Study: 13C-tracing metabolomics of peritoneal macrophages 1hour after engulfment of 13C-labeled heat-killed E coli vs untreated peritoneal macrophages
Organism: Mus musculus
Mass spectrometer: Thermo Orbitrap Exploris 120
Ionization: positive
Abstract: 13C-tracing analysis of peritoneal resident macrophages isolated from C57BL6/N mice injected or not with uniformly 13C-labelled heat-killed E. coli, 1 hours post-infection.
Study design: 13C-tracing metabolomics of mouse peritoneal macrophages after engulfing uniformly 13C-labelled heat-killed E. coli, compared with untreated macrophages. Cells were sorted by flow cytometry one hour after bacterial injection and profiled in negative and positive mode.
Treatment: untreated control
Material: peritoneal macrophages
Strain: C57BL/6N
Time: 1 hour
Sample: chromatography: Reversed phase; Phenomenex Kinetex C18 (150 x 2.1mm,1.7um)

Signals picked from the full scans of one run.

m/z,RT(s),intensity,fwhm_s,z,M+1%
136.022,148,6.2e4,10,-,-
546.400,148,6.7e5,2,1,28
551.356,148,5.8e5,2,1,31
85.076,148,5.8e5,1,-,-
502.374,148,4.4e5,2,1,31
328.321,148,1.1e5,2,-,-
529.881,149,1.0e6,3,1,21
463.303,149,7.7e5,2,1,25
507.329,149,6.7e5,2,1,38
458.348,149,3.4e5,2,1,27
486.379,149,7.5e4,1,-,-
542.426,149,7.2e4,1,-,-
818.568,149,6.2e4,15,-,-
394.840,149,6.1e4,32,-,-
521.367,149,5.8e4,3,-,-
111.092,149,1.2e6,1,-,-
112.087,149,1.0e6,1,-,-
153.113,149,9.5e5,1,-,-
101.035,149,8.2e5,3,-,-
419.277,149,6.9e5,2,1,23
140.082,149,6.5e5,2,-,-
122.071,149,6.0e5,3,-,-
190.135,149,6.0e5,1,-,-
527.403,149,5.9e5,3,2,56
163.098,149,5.8e5,2,-,-
151.098,149,5.6e5,1,-,-
167.129,149,4.4e5,1,-,-
165.113,149,4.1e5,1,-,-
155.129,149,4.0e5,1,-,-
113.108,149,3.5e5,1,-,-
115.050,149,3.4e5,3,-,-
149.082,149,3.1e5,2,-,-
86.080,149,3.0e5,1,-,-
169.145,149,2.3e5,1,-,-
194.140,149,2.2e5,1,-,-
152.118,149,2.0e5,2,-,-
179.093,149,1.9e5,1,-,-
192.124,149,1.7e5,3,-,-
178.109,149,1.6e5,2,-,-
179.129,149,1.6e5,1,-,-
150.103,149,1.5e5,2,-,-
177.113,149,1.5e5,4,-,-
180.124,149,1.5e5,2,-,-
181.145,149,1.5e5,2,-,-
190.109,149,1.3e5,2,-,-
154.134,149,1.3e5,1,-,-
148.087,149,1.1e5,1,-,-
196.156,149,1.1e5,2,-,-
202.109,149,1.1e5,4,-,-
206.140,149,1.1e5,3,-,-
176.093,149,9.2e4,5,-,-
167.093,149,8.2e4,5,-,-
208.156,149,8.1e4,4,-,-
166.097,149,6.5e4,5,-,-
340.394,149,6.5e5,3,1,27
532.358,149,4.3e5,3,2,70
507.272,149,3.5e5,2,1,33
74.060,149,2.8e5,2,-,-
414.321,149,2.3e5,2,-,-
502.317,149,1.8e5,1,1,40
485.290,149,1.8e5,1,-,-
530.348,149,1.5e5,2,-,-
214.217,149,1.4e5,2,-,-
498.400,149,6.4e4,4,-,-
399.214,149,5.9e4,2,-,-
530.382,150,5.5e5,3,1,13
375.251,150,2.7e5,2,1,22
370.295,150,9.0e4,2,-,-
518.890,150,6.5e4,2,-,-
636.424,150,1.6e5,5,1,35
459.329,150,1.2e5,4,-,-
454.374,150,1.1e5,2,-,-
556.442,150,7.3e4,2,-,-
561.398,150,6.2e4,2,-,-
443.298,150,6.0e4,2,-,-
90.977,150,7.2e5,23,-,-
410.348,150,2.1e5,2,-,-
670.947,150,9.0e4,5,2,60
648.933,150,8.7e4,6,-,-
668.469,150,6.9e4,2,-,-
415.303,150,4.8e5,2,1,24
366.321,150,2.4e5,2,-,-
349.295,150,1.2e5,1,-,-
443.240,150,9.5e4,1,-,-
394.353,150,6.1e4,1,-,-
371.277,151,6.9e5,2,1,20
485.113,151,4.6e5,2,1,32
463.131,151,3.0e5,1,1,29
322.295,151,1.8e5,2,-,-
480.157,151,1.7e5,1,-,-
790.537,151,1.6e5,18,1,58
624.443,151,1.1e5,4,-,-
646.456,151,9.4e4,3,-,-
399.343,151,7.6e4,31,-,-
350.326,151,7.5e4,1,-,-
446.120,151,6.6e4,2,-,-
327.251,151,8.7e5,2,1,18
505.390,151,4.0e5,3,2,71
305.269,151,1.7e5,2,-,-
626.920,151,1.4e5,3,2,76
